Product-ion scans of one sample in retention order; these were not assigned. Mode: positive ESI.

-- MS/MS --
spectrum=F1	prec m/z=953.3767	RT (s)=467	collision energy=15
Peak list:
[343.407, 582]
[824.980, 1000]
[900.505, 725]
[917.093, 982]
[928.129, 609]
[940.480, 567]
[941.626, 892]
[942.231, 714]
[942.901, 607]
[944.615, 746]
[947.099, 569]
[951.710, 720]
[951.820, 763]
[953.367, 543]

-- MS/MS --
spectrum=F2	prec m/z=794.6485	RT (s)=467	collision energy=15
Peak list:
[84.081, 938]
[120.080, 788]
[129.102, 1000]
[136.075, 576]
[715.492, 630]
[745.651, 907]
[754.070, 552]
[758.425, 743]
[775.506, 630]
[782.258, 604]
[782.720, 550]
[783.483, 623]
[785.864, 653]
[792.286, 620]

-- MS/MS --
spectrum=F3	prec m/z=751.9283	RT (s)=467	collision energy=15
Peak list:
[70.066, 703]
[84.081, 799]
[86.097, 599]
[120.080, 910]
[129.103, 967]
[136.077, 805]
[653.350, 669]
[679.778, 727]
[690.417, 512]
[695.630, 817]
[705.145, 579]
[717.433, 1000]
[727.157, 535]
[734.974, 727]

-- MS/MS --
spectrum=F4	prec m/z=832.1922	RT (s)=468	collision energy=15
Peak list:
[110.072, 475]
[129.103, 539]
[162.089, 648]
[708.487, 622]
[712.465, 512]
[738.147, 678]
[791.423, 1000]
[792.685, 584]
[795.858, 537]
[799.208, 537]
[803.323, 586]
[807.818, 480]
[810.104, 511]
[829.980, 904]

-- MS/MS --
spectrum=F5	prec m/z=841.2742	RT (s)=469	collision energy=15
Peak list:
[84.080, 728]
[86.097, 455]
[129.103, 712]
[724.451, 448]
[739.322, 460]
[782.637, 551]
[806.453, 865]
[810.855, 750]
[824.005, 489]
[829.380, 693]
[836.274, 1000]
[836.866, 736]
[839.238, 448]
[841.266, 800]

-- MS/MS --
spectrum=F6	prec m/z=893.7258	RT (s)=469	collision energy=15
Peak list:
[84.082, 497]
[86.098, 384]
[717.430, 414]
[769.950, 497]
[802.941, 479]
[845.982, 605]
[874.239, 511]
[876.774, 386]
[878.998, 445]
[879.772, 439]
[889.419, 611]
[889.889, 373]
[891.255, 479]
[893.716, 1000]

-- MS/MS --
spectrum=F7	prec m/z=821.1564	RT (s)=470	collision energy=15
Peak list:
[86.097, 498]
[110.072, 435]
[120.081, 420]
[129.103, 538]
[136.076, 442]
[393.666, 545]
[663.436, 535]
[765.470, 1000]
[797.288, 432]
[802.127, 423]
[808.174, 441]
[809.199, 561]
[811.784, 467]
[819.440, 414]

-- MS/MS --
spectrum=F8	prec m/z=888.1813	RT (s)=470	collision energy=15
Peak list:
[120.081, 485]
[760.683, 666]
[794.903, 586]
[833.526, 467]
[845.917, 1000]
[855.567, 458]
[859.717, 423]
[860.451, 632]
[867.445, 462]
[876.750, 790]
[876.831, 469]
[879.981, 446]
[881.362, 498]
[888.188, 663]

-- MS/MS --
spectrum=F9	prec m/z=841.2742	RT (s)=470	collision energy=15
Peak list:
[84.081, 537]
[120.080, 461]
[129.102, 1000]
[136.076, 494]
[643.940, 784]
[750.737, 484]
[752.767, 418]
[807.608, 405]
[817.048, 388]
[825.482, 384]
[830.268, 373]
[830.501, 379]
[835.503, 472]
[839.268, 597]

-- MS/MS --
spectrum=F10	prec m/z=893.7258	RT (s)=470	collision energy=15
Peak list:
[84.081, 532]
[129.102, 865]
[818.862, 538]
[827.812, 482]
[844.545, 494]
[858.614, 455]
[860.746, 385]
[868.407, 417]
[882.365, 451]
[884.414, 405]
[887.976, 1000]
[891.652, 397]
[892.177, 850]
[893.720, 676]

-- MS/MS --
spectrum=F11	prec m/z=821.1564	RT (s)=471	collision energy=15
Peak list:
[86.096, 602]
[129.103, 1000]
[136.076, 874]
[750.401, 549]
[756.413, 820]
[762.404, 936]
[770.541, 593]
[788.261, 513]
[793.228, 830]
[793.452, 509]
[798.625, 713]
[805.411, 594]
[808.176, 604]
[816.812, 657]

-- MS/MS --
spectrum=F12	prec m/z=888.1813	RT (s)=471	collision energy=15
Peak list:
[795.712, 918]
[819.924, 664]
[822.686, 616]
[831.743, 821]
[841.401, 623]
[846.580, 594]
[850.337, 932]
[865.782, 622]
[875.934, 616]
[876.268, 606]
[880.284, 1000]
[880.791, 674]
[881.018, 874]
[885.060, 648]

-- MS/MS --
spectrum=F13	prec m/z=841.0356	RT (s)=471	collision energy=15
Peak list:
[129.103, 742]
[163.999, 661]
[732.783, 648]
[739.454, 744]
[764.794, 700]
[774.730, 820]
[794.451, 1000]
[814.854, 641]
[820.346, 829]
[822.505, 813]
[823.073, 800]
[834.297, 720]
[837.043, 679]
[838.640, 637]

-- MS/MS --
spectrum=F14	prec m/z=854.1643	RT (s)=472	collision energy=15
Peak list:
[70.066, 457]
[120.082, 608]
[129.102, 752]
[136.077, 841]
[709.999, 745]
[747.691, 452]
[808.644, 445]
[812.620, 627]
[831.946, 606]
[832.524, 519]
[842.008, 691]
[847.901, 462]
[849.059, 1000]
[851.155, 564]

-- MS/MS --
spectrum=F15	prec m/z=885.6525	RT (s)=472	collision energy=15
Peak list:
[129.101, 830]
[136.075, 600]
[731.831, 490]
[742.201, 491]
[823.669, 603]
[847.702, 514]
[868.302, 611]
[869.165, 619]
[869.276, 794]
[870.138, 621]
[875.699, 509]
[879.384, 631]
[880.939, 1000]
[881.205, 485]

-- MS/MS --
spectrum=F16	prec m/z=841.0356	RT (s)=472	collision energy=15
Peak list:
[120.081, 804]
[129.103, 690]
[132.067, 529]
[601.759, 473]
[750.766, 553]
[756.525, 592]
[766.511, 596]
[788.057, 522]
[815.928, 533]
[829.443, 1000]
[831.813, 557]
[832.714, 649]
[836.264, 559]
[837.739, 577]

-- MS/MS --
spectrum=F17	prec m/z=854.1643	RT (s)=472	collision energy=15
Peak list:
[86.097, 615]
[120.081, 538]
[129.102, 615]
[136.077, 685]
[731.888, 487]
[772.775, 797]
[829.972, 1000]
[841.121, 567]
[848.413, 452]
[848.997, 435]
[849.160, 785]
[849.615, 591]
[851.544, 445]
[852.341, 773]

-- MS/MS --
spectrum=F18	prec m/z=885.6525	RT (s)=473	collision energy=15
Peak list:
[129.103, 596]
[676.739, 616]
[723.876, 782]
[784.414, 633]
[805.045, 695]
[811.846, 945]
[821.294, 591]
[838.252, 1000]
[842.182, 599]
[852.733, 658]
[874.528, 587]
[879.164, 732]
[881.233, 727]
[883.020, 665]

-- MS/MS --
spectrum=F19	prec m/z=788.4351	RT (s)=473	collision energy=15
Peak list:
[84.082, 900]
[120.081, 946]
[129.102, 1000]
[136.076, 877]
[659.979, 824]
[699.721, 727]
[722.060, 583]
[723.962, 583]
[726.003, 863]
[743.381, 806]
[748.631, 617]
[778.151, 789]
[782.375, 722]
[786.685, 640]

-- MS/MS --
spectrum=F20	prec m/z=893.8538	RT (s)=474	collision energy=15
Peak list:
[84.081, 532]
[120.083, 580]
[129.102, 773]
[136.076, 744]
[740.499, 1000]
[776.500, 532]
[853.670, 735]
[866.312, 735]
[867.525, 567]
[882.446, 818]
[882.546, 540]
[888.325, 532]
[889.937, 585]
[892.348, 642]

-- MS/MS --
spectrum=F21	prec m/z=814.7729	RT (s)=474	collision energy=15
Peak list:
[84.081, 565]
[120.081, 723]
[129.103, 576]
[136.075, 1000]
[699.637, 521]
[745.414, 870]
[760.448, 645]
[772.788, 731]
[772.911, 695]
[777.117, 508]
[783.842, 537]
[796.032, 515]
[799.187, 512]
[812.667, 885]

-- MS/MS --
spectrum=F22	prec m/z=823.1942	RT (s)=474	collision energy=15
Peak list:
[84.081, 733]
[86.097, 602]
[120.081, 592]
[129.103, 1000]
[136.076, 733]
[733.835, 528]
[759.617, 516]
[768.558, 464]
[798.123, 874]
[800.746, 519]
[801.705, 664]
[803.892, 690]
[809.653, 457]
[818.987, 536]

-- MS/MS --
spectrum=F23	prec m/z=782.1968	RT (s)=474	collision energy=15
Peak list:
[84.080, 690]
[86.096, 536]
[120.082, 637]
[129.103, 1000]
[136.075, 790]
[581.590, 523]
[682.398, 592]
[710.023, 444]
[714.039, 536]
[750.853, 606]
[752.635, 668]
[762.699, 484]
[769.134, 446]
[778.314, 711]

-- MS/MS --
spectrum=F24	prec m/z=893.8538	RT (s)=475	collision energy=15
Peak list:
[86.097, 694]
[120.081, 981]
[129.103, 1000]
[136.075, 697]
[623.682, 654]
[718.399, 593]
[780.656, 822]
[820.931, 620]
[863.057, 589]
[863.356, 589]
[876.618, 727]
[880.941, 570]
[888.261, 801]
[893.860, 662]

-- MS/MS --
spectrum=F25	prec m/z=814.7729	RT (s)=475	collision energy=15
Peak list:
[110.072, 796]
[120.083, 998]
[129.102, 935]
[136.077, 867]
[681.387, 1000]
[711.491, 628]
[720.370, 692]
[721.058, 840]
[763.646, 940]
[782.829, 746]
[802.932, 686]
[804.907, 638]
[812.098, 671]
[812.890, 927]

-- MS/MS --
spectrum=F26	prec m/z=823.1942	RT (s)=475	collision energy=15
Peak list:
[84.081, 807]
[86.097, 802]
[110.072, 781]
[120.081, 815]
[129.103, 904]
[136.074, 726]
[729.863, 651]
[741.242, 723]
[767.432, 1000]
[811.420, 568]
[812.515, 620]
[814.440, 637]
[818.302, 616]
[820.057, 771]

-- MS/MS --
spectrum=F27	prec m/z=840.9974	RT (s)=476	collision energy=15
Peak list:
[84.081, 1000]
[87.965, 754]
[120.082, 602]
[129.102, 955]
[136.075, 701]
[809.871, 674]
[814.193, 575]
[815.180, 778]
[823.372, 581]
[834.336, 739]
[835.124, 717]
[838.533, 623]
[838.821, 751]
[839.144, 695]

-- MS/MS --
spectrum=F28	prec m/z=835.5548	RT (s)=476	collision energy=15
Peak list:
[86.097, 653]
[110.072, 506]
[129.102, 1000]
[674.951, 814]
[759.034, 615]
[764.770, 464]
[765.246, 632]
[773.678, 561]
[797.898, 911]
[806.325, 645]
[811.925, 438]
[823.161, 731]
[824.076, 465]
[832.663, 477]

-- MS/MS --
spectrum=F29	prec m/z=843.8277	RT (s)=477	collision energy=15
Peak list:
[120.081, 486]
[129.103, 1000]
[136.075, 686]
[699.723, 546]
[708.705, 515]
[712.138, 897]
[819.675, 924]
[827.141, 567]
[832.890, 614]
[835.990, 549]
[836.317, 907]
[837.868, 490]
[838.810, 623]
[842.261, 540]

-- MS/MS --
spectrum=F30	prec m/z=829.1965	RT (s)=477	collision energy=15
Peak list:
[70.065, 621]
[84.081, 544]
[86.097, 806]
[110.072, 577]
[120.081, 825]
[129.103, 666]
[136.077, 540]
[678.147, 631]
[781.567, 1000]
[783.423, 538]
[784.380, 511]
[807.111, 492]
[811.161, 508]
[823.533, 571]

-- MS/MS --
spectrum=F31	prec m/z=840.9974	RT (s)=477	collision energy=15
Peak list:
[84.081, 695]
[86.096, 747]
[120.080, 774]
[129.102, 1000]
[129.105, 462]
[136.076, 670]
[701.945, 607]
[718.000, 791]
[771.093, 618]
[775.262, 461]
[809.374, 865]
[815.382, 556]
[838.227, 463]
[839.265, 479]

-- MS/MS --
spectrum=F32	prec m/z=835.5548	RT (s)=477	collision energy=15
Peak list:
[86.096, 467]
[120.081, 525]
[129.103, 813]
[136.076, 743]
[742.106, 424]
[743.598, 1000]
[768.819, 684]
[782.347, 605]
[784.064, 423]
[793.511, 435]
[801.799, 418]
[815.257, 477]
[823.480, 481]
[827.007, 491]

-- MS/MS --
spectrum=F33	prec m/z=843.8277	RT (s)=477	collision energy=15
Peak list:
[70.065, 744]
[86.097, 792]
[120.081, 951]
[129.102, 611]
[136.076, 820]
[664.647, 1000]
[697.059, 688]
[756.905, 622]
[758.673, 558]
[766.681, 612]
[797.737, 559]
[812.105, 507]
[819.246, 484]
[826.072, 606]

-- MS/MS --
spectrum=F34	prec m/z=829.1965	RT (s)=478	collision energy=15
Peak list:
[84.081, 581]
[86.097, 638]
[120.081, 999]
[129.102, 927]
[136.075, 644]
[713.002, 859]
[717.489, 779]
[753.449, 526]
[762.987, 603]
[783.169, 518]
[810.078, 601]
[814.056, 779]
[820.701, 535]
[825.558, 1000]

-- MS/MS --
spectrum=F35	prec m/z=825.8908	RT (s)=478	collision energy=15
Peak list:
[86.096, 794]
[120.082, 741]
[129.103, 782]
[700.660, 616]
[746.117, 664]
[773.410, 524]
[787.910, 668]
[788.805, 1000]
[789.710, 727]
[792.875, 529]
[810.643, 507]
[810.690, 890]
[822.328, 831]
[823.192, 731]

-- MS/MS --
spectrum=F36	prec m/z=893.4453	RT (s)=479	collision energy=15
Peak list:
[86.096, 1000]
[120.081, 965]
[129.102, 926]
[136.075, 575]
[758.918, 575]
[768.196, 671]
[813.642, 703]
[845.439, 569]
[869.730, 757]
[885.546, 611]
[887.762, 620]
[890.749, 560]
[890.906, 711]
[891.858, 722]

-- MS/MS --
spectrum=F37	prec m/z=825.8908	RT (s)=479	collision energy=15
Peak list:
[86.097, 544]
[110.072, 520]
[120.081, 659]
[129.103, 1000]
[136.076, 519]
[772.929, 512]
[780.868, 526]
[783.542, 734]
[790.673, 538]
[796.816, 561]
[818.137, 488]
[820.637, 778]
[822.870, 493]
[823.855, 618]

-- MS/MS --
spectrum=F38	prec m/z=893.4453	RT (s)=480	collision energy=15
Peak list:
[70.065, 473]
[84.081, 478]
[86.097, 735]
[129.103, 678]
[136.076, 636]
[775.129, 630]
[777.236, 949]
[837.885, 454]
[872.792, 587]
[882.155, 1000]
[884.447, 609]
[890.554, 519]
[890.745, 797]
[891.023, 572]

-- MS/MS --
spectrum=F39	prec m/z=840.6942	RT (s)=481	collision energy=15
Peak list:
[126.969, 853]
[129.102, 832]
[730.541, 830]
[737.889, 693]
[765.259, 762]
[769.579, 829]
[781.659, 906]
[799.449, 981]
[799.906, 919]
[804.871, 889]
[819.447, 715]
[829.399, 1000]
[833.715, 697]
[838.294, 642]

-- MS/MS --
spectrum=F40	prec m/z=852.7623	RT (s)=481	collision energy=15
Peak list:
[86.097, 847]
[120.081, 604]
[129.103, 676]
[136.075, 644]
[750.749, 602]
[782.007, 474]
[782.983, 1000]
[792.703, 426]
[796.732, 519]
[821.775, 455]
[830.854, 448]
[849.832, 849]
[850.791, 492]
[850.943, 734]

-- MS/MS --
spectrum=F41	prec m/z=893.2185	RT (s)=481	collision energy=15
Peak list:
[84.081, 554]
[120.081, 1000]
[129.102, 742]
[801.137, 961]
[813.587, 631]
[825.632, 610]
[834.663, 670]
[838.559, 702]
[839.323, 628]
[855.199, 592]
[863.197, 650]
[868.567, 621]
[885.747, 740]
[887.250, 707]

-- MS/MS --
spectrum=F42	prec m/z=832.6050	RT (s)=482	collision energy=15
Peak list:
[84.081, 899]
[86.096, 663]
[110.072, 592]
[120.082, 607]
[129.103, 766]
[679.333, 724]
[724.841, 616]
[737.599, 1000]
[793.511, 781]
[796.609, 585]
[816.325, 646]
[821.645, 514]
[830.142, 748]
[830.892, 517]

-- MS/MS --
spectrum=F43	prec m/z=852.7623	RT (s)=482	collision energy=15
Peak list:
[70.065, 519]
[86.096, 570]
[120.081, 733]
[129.102, 453]
[136.076, 461]
[617.709, 790]
[777.597, 528]
[798.634, 641]
[801.518, 946]
[834.394, 555]
[844.975, 552]
[848.417, 696]
[849.618, 702]
[850.816, 1000]

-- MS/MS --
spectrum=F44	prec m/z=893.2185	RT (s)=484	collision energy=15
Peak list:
[86.096, 624]
[120.080, 375]
[729.129, 416]
[781.929, 372]
[798.417, 368]
[815.959, 356]
[836.667, 466]
[841.692, 1000]
[850.012, 493]
[862.035, 641]
[872.925, 416]
[873.180, 353]
[889.299, 338]
[891.395, 473]

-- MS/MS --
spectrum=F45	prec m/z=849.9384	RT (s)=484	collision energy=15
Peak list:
[104.890, 858]
[105.939, 667]
[129.102, 692]
[136.076, 553]
[168.967, 555]
[696.265, 650]
[724.553, 706]
[730.428, 1000]
[769.205, 630]
[771.412, 889]
[787.591, 683]
[792.616, 585]
[807.375, 695]
[828.768, 778]

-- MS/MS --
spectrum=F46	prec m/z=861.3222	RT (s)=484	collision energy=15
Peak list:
[86.097, 685]
[129.102, 709]
[136.077, 646]
[139.011, 723]
[638.489, 845]
[750.548, 818]
[753.061, 1000]
[789.210, 1000]
[830.625, 992]
[842.593, 621]
[847.888, 581]
[848.643, 972]
[850.454, 873]
[858.270, 722]

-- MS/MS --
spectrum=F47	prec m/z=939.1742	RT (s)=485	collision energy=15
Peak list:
[749.842, 556]
[783.932, 935]
[835.232, 512]
[871.216, 880]
[877.703, 457]
[890.391, 451]
[899.886, 726]
[925.936, 537]
[934.609, 1000]
[935.117, 706]
[935.437, 744]
[935.510, 482]
[935.949, 457]
[936.638, 539]

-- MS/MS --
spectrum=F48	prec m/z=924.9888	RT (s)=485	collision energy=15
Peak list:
[86.096, 580]
[783.414, 763]
[839.964, 1000]
[869.856, 579]
[878.952, 589]
[885.958, 511]
[904.278, 469]
[909.016, 571]
[912.161, 469]
[917.395, 952]
[917.960, 491]
[918.687, 627]
[922.382, 749]
[923.096, 491]

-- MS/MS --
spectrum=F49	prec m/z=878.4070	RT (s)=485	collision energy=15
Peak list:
[110.072, 663]
[120.081, 1000]
[129.101, 679]
[763.409, 526]
[783.478, 542]
[790.306, 579]
[817.296, 943]
[820.676, 538]
[832.505, 568]
[841.725, 570]
[856.378, 567]
[858.452, 901]
[863.975, 595]
[865.744, 556]

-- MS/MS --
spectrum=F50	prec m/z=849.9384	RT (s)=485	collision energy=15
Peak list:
[84.082, 767]
[86.097, 542]
[120.080, 719]
[129.102, 789]
[136.077, 552]
[692.104, 521]
[752.098, 540]
[781.844, 1000]
[785.275, 807]
[801.800, 527]
[815.476, 709]
[828.763, 781]
[830.948, 663]
[845.984, 621]

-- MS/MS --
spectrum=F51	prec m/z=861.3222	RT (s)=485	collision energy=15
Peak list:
[86.097, 598]
[120.080, 966]
[136.076, 684]
[702.681, 553]
[753.719, 777]
[780.636, 661]
[791.397, 696]
[811.984, 561]
[822.538, 551]
[833.622, 801]
[838.974, 595]
[846.868, 768]
[851.867, 1000]
[852.601, 993]

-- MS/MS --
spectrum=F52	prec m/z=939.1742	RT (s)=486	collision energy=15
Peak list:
[637.128, 706]
[806.211, 795]
[812.061, 707]
[896.621, 857]
[906.395, 935]
[906.717, 631]
[917.318, 732]
[918.842, 659]
[919.180, 974]
[920.525, 975]
[933.140, 727]
[935.926, 679]
[936.514, 1000]
[937.137, 901]

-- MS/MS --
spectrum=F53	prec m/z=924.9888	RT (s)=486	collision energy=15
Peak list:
[86.098, 503]
[120.081, 483]
[686.917, 531]
[776.558, 631]
[795.583, 629]
[797.866, 1000]
[838.913, 621]
[852.631, 714]
[853.264, 525]
[908.574, 836]
[914.243, 667]
[915.352, 714]
[915.833, 967]
[919.847, 667]

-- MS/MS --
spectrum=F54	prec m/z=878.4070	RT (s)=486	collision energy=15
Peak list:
[84.081, 496]
[86.096, 512]
[120.081, 624]
[129.103, 630]
[733.866, 949]
[744.961, 546]
[807.791, 1000]
[817.862, 865]
[818.258, 449]
[839.188, 542]
[841.181, 519]
[853.669, 566]
[858.978, 443]
[874.917, 757]

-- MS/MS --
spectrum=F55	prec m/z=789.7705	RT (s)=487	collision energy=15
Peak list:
[65.886, 689]
[78.914, 672]
[81.984, 623]
[90.980, 896]
[110.008, 665]
[129.103, 832]
[257.226, 557]
[332.026, 562]
[678.103, 714]
[714.310, 998]
[719.152, 588]
[747.133, 801]
[756.133, 972]
[774.507, 1000]

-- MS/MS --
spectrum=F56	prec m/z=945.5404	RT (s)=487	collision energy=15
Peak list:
[821.576, 619]
[843.069, 607]
[847.282, 650]
[886.930, 449]
[892.172, 440]
[906.825, 718]
[917.828, 504]
[933.060, 685]
[938.080, 439]
[939.347, 622]
[939.780, 1000]
[941.122, 573]
[942.994, 629]
[943.061, 644]

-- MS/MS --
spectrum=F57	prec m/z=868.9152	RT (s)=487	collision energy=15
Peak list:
[70.065, 602]
[86.097, 541]
[120.082, 766]
[136.077, 551]
[700.138, 520]
[721.679, 1000]
[763.975, 692]
[771.718, 589]
[781.561, 553]
[782.122, 539]
[790.845, 553]
[819.582, 530]
[827.644, 611]
[865.961, 996]

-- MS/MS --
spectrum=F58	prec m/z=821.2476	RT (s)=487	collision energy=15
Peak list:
[70.065, 576]
[84.081, 561]
[86.096, 735]
[120.081, 1000]
[129.102, 841]
[136.076, 534]
[159.093, 403]
[709.354, 389]
[773.843, 425]
[779.412, 565]
[781.628, 624]
[800.332, 428]
[802.810, 421]
[814.231, 464]

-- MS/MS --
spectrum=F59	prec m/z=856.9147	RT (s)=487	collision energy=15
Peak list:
[84.082, 1000]
[86.097, 658]
[110.071, 612]
[129.102, 613]
[136.075, 646]
[720.805, 578]
[723.774, 621]
[736.704, 768]
[738.946, 723]
[776.401, 720]
[809.065, 558]
[824.036, 786]
[833.719, 616]
[844.778, 720]

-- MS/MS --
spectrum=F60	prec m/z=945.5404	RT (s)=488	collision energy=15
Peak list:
[129.102, 567]
[782.315, 1000]
[803.898, 514]
[839.195, 687]
[890.620, 553]
[906.230, 615]
[910.452, 744]
[931.261, 768]
[933.521, 748]
[933.966, 501]
[935.293, 472]
[939.115, 621]
[939.252, 808]
[943.685, 469]

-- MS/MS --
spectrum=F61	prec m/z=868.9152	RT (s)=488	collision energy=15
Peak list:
[86.097, 695]
[120.081, 843]
[129.102, 773]
[136.077, 460]
[754.713, 953]
[798.911, 483]
[806.708, 571]
[821.343, 434]
[825.331, 770]
[827.868, 833]
[838.137, 875]
[842.636, 573]
[844.130, 698]
[844.322, 1000]

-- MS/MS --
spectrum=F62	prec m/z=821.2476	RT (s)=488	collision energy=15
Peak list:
[70.066, 466]
[84.080, 564]
[86.098, 441]
[110.072, 555]
[120.081, 1000]
[129.103, 677]
[159.091, 611]
[719.790, 543]
[731.275, 446]
[786.988, 476]
[788.505, 505]
[791.761, 456]
[792.879, 463]
[805.619, 472]

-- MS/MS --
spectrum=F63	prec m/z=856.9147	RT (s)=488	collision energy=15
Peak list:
[120.081, 489]
[129.102, 1000]
[136.076, 470]
[320.384, 988]
[740.098, 458]
[780.108, 570]
[791.172, 762]
[802.100, 586]
[806.987, 585]
[818.446, 485]
[819.143, 627]
[847.449, 647]
[850.326, 430]
[853.846, 559]

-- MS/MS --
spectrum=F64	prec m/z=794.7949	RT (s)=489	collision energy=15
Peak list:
[71.985, 832]
[84.081, 689]
[85.912, 590]
[86.879, 588]
[91.077, 554]
[109.038, 608]
[120.081, 821]
[128.850, 648]
[129.102, 1000]
[152.132, 729]
[189.832, 562]
[198.164, 643]
[742.145, 540]
[791.792, 564]

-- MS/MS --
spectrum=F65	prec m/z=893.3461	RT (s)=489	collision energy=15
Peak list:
[84.081, 652]
[120.081, 698]
[129.103, 659]
[776.998, 622]
[847.890, 858]
[849.763, 606]
[851.966, 756]
[853.045, 602]
[889.257, 745]
[890.384, 785]
[890.849, 617]
[891.579, 817]
[891.707, 1000]
[891.806, 818]

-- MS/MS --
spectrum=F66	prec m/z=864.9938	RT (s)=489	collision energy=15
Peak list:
[86.097, 700]
[120.081, 791]
[129.101, 560]
[136.075, 571]
[792.367, 682]
[794.127, 696]
[825.371, 617]
[826.250, 809]
[828.969, 519]
[841.016, 586]
[848.598, 573]
[850.040, 514]
[852.558, 551]
[856.286, 1000]

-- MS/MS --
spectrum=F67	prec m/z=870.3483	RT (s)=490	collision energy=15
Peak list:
[70.066, 697]
[86.097, 837]
[120.082, 699]
[129.102, 692]
[664.132, 694]
[712.282, 1000]
[751.195, 775]
[762.837, 669]
[784.056, 739]
[789.150, 896]
[797.724, 935]
[840.058, 894]
[868.277, 701]
[868.402, 916]

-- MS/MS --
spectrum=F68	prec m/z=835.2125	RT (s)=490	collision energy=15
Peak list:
[120.081, 643]
[129.102, 943]
[136.076, 691]
[271.161, 1000]
[740.022, 857]
[767.072, 719]
[772.499, 829]
[783.488, 674]
[784.602, 651]
[788.395, 904]
[821.524, 860]
[823.123, 623]
[826.632, 732]
[833.093, 874]

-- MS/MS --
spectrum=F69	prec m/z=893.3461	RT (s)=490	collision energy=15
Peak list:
[84.081, 587]
[86.097, 521]
[93.072, 501]
[136.076, 589]
[159.091, 551]
[717.434, 524]
[743.720, 540]
[751.695, 608]
[787.042, 599]
[801.892, 687]
[870.804, 533]
[874.659, 565]
[886.254, 583]
[887.350, 1000]

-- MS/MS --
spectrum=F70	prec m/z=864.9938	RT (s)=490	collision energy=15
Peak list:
[70.066, 542]
[86.097, 610]
[120.081, 634]
[129.103, 533]
[763.879, 576]
[780.245, 852]
[798.697, 680]
[816.854, 895]
[830.083, 543]
[834.001, 1000]
[839.845, 567]
[859.303, 533]
[861.818, 631]
[861.903, 714]

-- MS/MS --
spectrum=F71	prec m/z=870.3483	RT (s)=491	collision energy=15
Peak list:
[86.097, 785]
[120.081, 912]
[129.102, 774]
[136.075, 895]
[738.520, 594]
[745.024, 677]
[750.009, 589]
[784.950, 538]
[791.604, 1000]
[796.091, 572]
[805.520, 580]
[811.269, 594]
[835.609, 723]
[843.781, 774]

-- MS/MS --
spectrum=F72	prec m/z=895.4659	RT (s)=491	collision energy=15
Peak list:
[51.002, 770]
[53.066, 999]
[70.911, 993]
[163.069, 741]
[569.634, 756]
[754.043, 1000]
[792.802, 668]
[811.117, 660]
[856.214, 637]
[863.856, 671]
[878.351, 824]
[879.726, 683]
[884.619, 646]
[891.141, 679]

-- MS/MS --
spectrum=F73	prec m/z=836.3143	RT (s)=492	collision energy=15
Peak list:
[84.081, 668]
[86.096, 899]
[120.081, 985]
[129.102, 1000]
[136.076, 869]
[287.804, 518]
[704.472, 496]
[722.396, 495]
[729.690, 677]
[741.870, 838]
[775.236, 525]
[777.242, 591]
[810.584, 499]
[834.653, 522]

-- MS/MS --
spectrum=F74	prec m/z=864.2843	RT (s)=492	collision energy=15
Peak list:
[84.082, 1000]
[86.097, 748]
[120.081, 751]
[129.103, 972]
[136.075, 748]
[206.199, 668]
[743.452, 598]
[776.575, 646]
[787.321, 998]
[787.551, 764]
[805.901, 621]
[816.882, 748]
[861.080, 816]
[861.325, 882]

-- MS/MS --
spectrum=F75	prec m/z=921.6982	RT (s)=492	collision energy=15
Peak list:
[70.066, 559]
[120.080, 741]
[129.103, 786]
[136.077, 705]
[729.203, 661]
[842.048, 546]
[880.266, 593]
[891.046, 728]
[897.051, 585]
[912.690, 788]
[914.041, 560]
[917.050, 605]
[918.656, 629]
[919.291, 1000]

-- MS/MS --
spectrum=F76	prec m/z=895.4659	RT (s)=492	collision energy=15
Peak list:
[86.097, 614]
[120.080, 532]
[129.103, 590]
[716.489, 588]
[761.838, 889]
[792.440, 720]
[834.570, 623]
[835.023, 1000]
[851.497, 747]
[858.074, 557]
[863.679, 527]
[875.558, 697]
[888.305, 623]
[890.791, 656]

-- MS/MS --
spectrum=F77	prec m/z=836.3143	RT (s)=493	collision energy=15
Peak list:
[84.081, 566]
[86.097, 644]
[120.081, 833]
[129.103, 1000]
[136.075, 621]
[734.883, 862]
[748.557, 657]
[765.512, 502]
[766.469, 762]
[771.164, 822]
[775.607, 607]
[788.949, 516]
[814.888, 593]
[826.203, 697]

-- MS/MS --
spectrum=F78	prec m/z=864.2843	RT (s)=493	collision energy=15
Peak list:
[86.096, 793]
[110.071, 743]
[120.081, 738]
[129.103, 960]
[136.075, 776]
[724.366, 600]
[765.925, 813]
[790.833, 657]
[836.401, 1000]
[849.262, 750]
[857.464, 909]
[859.512, 611]
[859.676, 948]
[862.203, 523]

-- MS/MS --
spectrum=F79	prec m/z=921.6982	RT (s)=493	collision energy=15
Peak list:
[120.081, 627]
[129.103, 852]
[136.077, 665]
[773.836, 593]
[803.260, 571]
[832.273, 646]
[861.151, 883]
[897.029, 575]
[907.613, 562]
[907.803, 639]
[910.156, 621]
[911.005, 568]
[915.201, 639]
[919.960, 1000]

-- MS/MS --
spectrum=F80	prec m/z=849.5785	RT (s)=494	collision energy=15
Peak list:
[50.041, 722]
[63.898, 649]
[80.949, 613]
[96.989, 692]
[120.080, 628]
[129.049, 600]
[139.816, 650]
[168.797, 911]
[745.804, 627]
[805.780, 1000]
[812.575, 634]
[824.108, 841]
[832.943, 563]
[833.029, 621]

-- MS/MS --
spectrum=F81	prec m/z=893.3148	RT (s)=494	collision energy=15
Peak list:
[70.065, 477]
[84.081, 489]
[86.097, 518]
[120.082, 796]
[129.103, 733]
[136.076, 853]
[176.900, 701]
[687.033, 650]
[826.435, 1000]
[841.743, 784]
[876.693, 528]
[881.126, 559]
[887.827, 560]
[891.639, 519]

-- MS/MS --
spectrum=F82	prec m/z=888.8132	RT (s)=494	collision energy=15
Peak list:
[84.081, 657]
[86.096, 679]
[120.081, 1000]
[129.103, 845]
[722.864, 642]
[746.906, 992]
[815.677, 636]
[828.832, 626]
[840.913, 669]
[844.100, 704]
[856.578, 612]
[866.386, 645]
[872.230, 908]
[885.918, 678]

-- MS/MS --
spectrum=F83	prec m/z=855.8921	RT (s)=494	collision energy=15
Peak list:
[86.097, 569]
[110.071, 498]
[120.081, 627]
[129.103, 580]
[136.076, 904]
[768.944, 639]
[806.764, 543]
[811.014, 591]
[819.024, 515]
[830.492, 1000]
[841.256, 503]
[844.113, 675]
[853.248, 758]
[854.359, 584]

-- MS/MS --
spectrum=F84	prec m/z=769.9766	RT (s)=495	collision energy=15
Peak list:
[84.081, 726]
[86.097, 632]
[120.081, 1000]
[129.102, 620]
[136.076, 831]
[145.829, 870]
[329.212, 932]
[659.496, 552]
[664.665, 868]
[676.419, 620]
[707.784, 625]
[708.219, 472]
[752.679, 496]
[757.868, 601]

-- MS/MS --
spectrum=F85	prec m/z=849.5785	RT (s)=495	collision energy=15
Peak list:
[70.065, 410]
[84.081, 592]
[86.096, 498]
[110.071, 434]
[120.081, 743]
[129.103, 1000]
[136.076, 632]
[728.175, 549]
[780.447, 433]
[783.706, 473]
[835.639, 580]
[840.368, 455]
[841.240, 661]
[845.504, 472]

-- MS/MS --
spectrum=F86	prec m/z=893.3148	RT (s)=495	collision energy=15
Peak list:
[86.096, 536]
[120.081, 572]
[129.102, 879]
[824.233, 1000]
[824.799, 595]
[852.364, 645]
[873.892, 537]
[879.654, 615]
[883.276, 948]
[883.426, 599]
[884.516, 581]
[885.765, 817]
[886.619, 712]
[891.096, 651]

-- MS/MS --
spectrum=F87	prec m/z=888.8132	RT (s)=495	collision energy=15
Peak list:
[84.080, 612]
[86.097, 573]
[120.081, 697]
[129.103, 583]
[136.076, 531]
[764.120, 541]
[809.547, 602]
[815.653, 670]
[846.531, 600]
[853.343, 530]
[855.609, 629]
[861.023, 646]
[872.360, 685]
[884.994, 1000]

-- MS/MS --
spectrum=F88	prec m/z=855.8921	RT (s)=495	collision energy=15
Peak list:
[70.066, 466]
[120.082, 896]
[129.102, 830]
[136.077, 1000]
[710.652, 561]
[743.830, 508]
[797.966, 603]
[816.671, 506]
[823.380, 625]
[826.550, 856]
[829.066, 624]
[846.856, 466]
[850.343, 536]
[850.601, 597]

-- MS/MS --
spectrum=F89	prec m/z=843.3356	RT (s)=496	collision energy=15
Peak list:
[74.993, 622]
[80.083, 611]
[81.000, 652]
[83.952, 639]
[113.930, 975]
[122.048, 1000]
[123.838, 608]
[129.102, 744]
[744.062, 979]
[748.211, 611]
[748.406, 705]
[786.993, 615]
[810.094, 710]
[841.179, 768]

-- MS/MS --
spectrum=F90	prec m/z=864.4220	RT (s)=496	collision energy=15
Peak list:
[70.064, 572]
[86.096, 812]
[120.079, 585]
[129.103, 754]
[136.077, 625]
[772.134, 673]
[805.562, 814]
[842.088, 679]
[845.435, 606]
[848.415, 619]
[856.946, 607]
[858.472, 1000]
[860.181, 603]
[862.675, 919]

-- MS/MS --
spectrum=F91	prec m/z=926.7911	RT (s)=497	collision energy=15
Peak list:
[86.097, 681]
[120.080, 703]
[713.726, 600]
[810.200, 1000]
[815.004, 904]
[816.515, 763]
[831.314, 701]
[863.249, 629]
[864.802, 626]
[867.015, 631]
[889.845, 674]
[908.710, 601]
[916.509, 700]
[918.463, 587]

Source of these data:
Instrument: Waters SYNAPT G2-S
